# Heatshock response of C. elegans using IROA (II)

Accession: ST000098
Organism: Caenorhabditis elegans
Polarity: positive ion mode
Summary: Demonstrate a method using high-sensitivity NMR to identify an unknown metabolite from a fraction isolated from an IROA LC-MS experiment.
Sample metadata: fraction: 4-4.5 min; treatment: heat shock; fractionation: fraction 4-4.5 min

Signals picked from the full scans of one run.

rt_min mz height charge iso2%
0.93 121.0963 1.9e7 - -
0.94 84.0808 7.1e7 - -
0.95 162.1124 2.7e7 - -
0.95 169.1359 2.1e7 - -
0.95 168.1326 1.1e7 - -
0.95 163.1158 9.3e6 1 11
0.96 136.9532 9.4e6 - -
0.97 137.1300 1.5e7 - -
0.97 115.0867 1.0e7 - -
0.97 163.0647 6.3e6 - -
0.97 159.0513 6.3e6 - -
0.98 132.1132 2.8e7 - -
0.98 133.1165 7.4e6 - -
1.01 360.1500 6.0e6 - -
1.03 121.0874 4.4e7 - -
1.04 116.0707 1.1e8 - -
1.04 117.0740 2.6e7 - -
1.04 120.0841 1.7e7 - -
1.04 119.0807 7.0e6 - -
1.06 168.0962 1.5e7 - -
1.06 162.0761 1.5e7 - -
1.07 84.0808 6.9e7 - -
1.07 191.1027 8.5e6 - -
1.08 265.1117 1.4e7 1 4
1.08 182.9852 7.1e6 1 43
1.09 141.9587 2.2e7 - -
1.09 159.9692 1.7e7 1 9
1.10 79.0179 9.4e6 - -
1.11 159.9691 1.6e7 - -
1.11 136.9532 1.0e7 1 -
1.11 118.9427 8.9e6 - -
1.13 159.9692 1.5e7 - -
1.14 74.0965 1.6e7 - -
1.17 74.0965 1.9e7 1 -
1.18 365.1055 2.8e7 1 3
1.18 360.1500 1.3e7 1 3
1.21 84.0809 6.5e7 - -
1.25 84.0808 7.7e7 1 -
1.25 205.1108 6.0e7 - -
1.25 204.1075 2.2e7 - -
1.26 198.0875 1.1e8 - -
1.26 206.1141 9.1e7 1 1
1.26 199.0908 4.6e7 1 3
1.28 84.0808 7.5e7 - -
1.28 131.1180 6.3e6 - -
1.33 84.0808 6.2e7 - -
1.33 118.1226 1.5e7 1 -
1.39 85.0589 1.4e7 1 5
1.43 84.0809 6.1e7 - -
1.43 118.0863 3.9e7 - -
1.43 123.1030 3.2e7 - -
1.43 122.0997 8.7e6 - -
1.43 119.0896 7.8e6 1 18
1.44 79.0179 9.3e6 - -
1.47 84.0808 6.0e7 - -
1.50 79.0179 8.5e6 - -
1.50 84.0808 5.9e7 - -
1.54 102.9703 1.0e7 1 -
1.59 84.0809 5.8e7 - -
1.60 174.9915 1.0e7 1 2
1.60 84.0808 6.5e7 - -
1.65 84.0808 6.7e7 - -
1.65 79.0179 9.2e6 - -
1.66 168.0991 1.1e7 1 -
1.67 167.0928 3.5e7 - -
1.68 84.0808 6.8e7 - -
1.68 90.5259 9.3e6 - -
1.70 79.0179 1.0e7 - -
1.71 130.0976 1.9e7 1 4
1.71 135.1143 1.1e7 1 -
1.72 125.9863 1.4e7 1 -
1.72 159.9692 1.1e7 - -
1.72 136.0618 8.3e6 1 6
1.72 141.0786 6.8e6 1 -
1.73 84.0808 6.9e7 - -
1.74 157.0735 1.0e7 1 -
1.75 152.0567 1.1e7 1 3
1.77 130.0595 1.5e7 - -
1.77 143.9969 9.3e6 - -
1.78 125.0427 5.9e6 1 8
1.78 124.0394 1.9e7 - -
1.83 192.1595 7.2e6 1 -
1.87 84.0808 6.3e7 - -
1.87 159.9691 9.2e6 - -
1.91 84.0808 6.0e7 - -
1.94 84.0808 6.3e7 - -
1.95 84.0809 6.1e7 - -
1.95 79.0179 9.3e6 - -
1.96 130.0863 2.0e7 - -
1.96 135.1031 8.1e6 - -
2.04 129.0754 1.8e7 - -
2.04 128.0721 6.8e6 1 27
2.06 123.0553 1.7e7 1 5
2.08 84.0808 6.0e7 - -
2.09 139.0502 1.5e7 1 2
2.12 84.0808 5.8e7 - -
2.14 84.0808 5.7e7 - -
2.15 79.0179 9.3e6 - -
2.19 84.0808 5.9e7 - -
2.19 189.1344 7.4e6 1 -
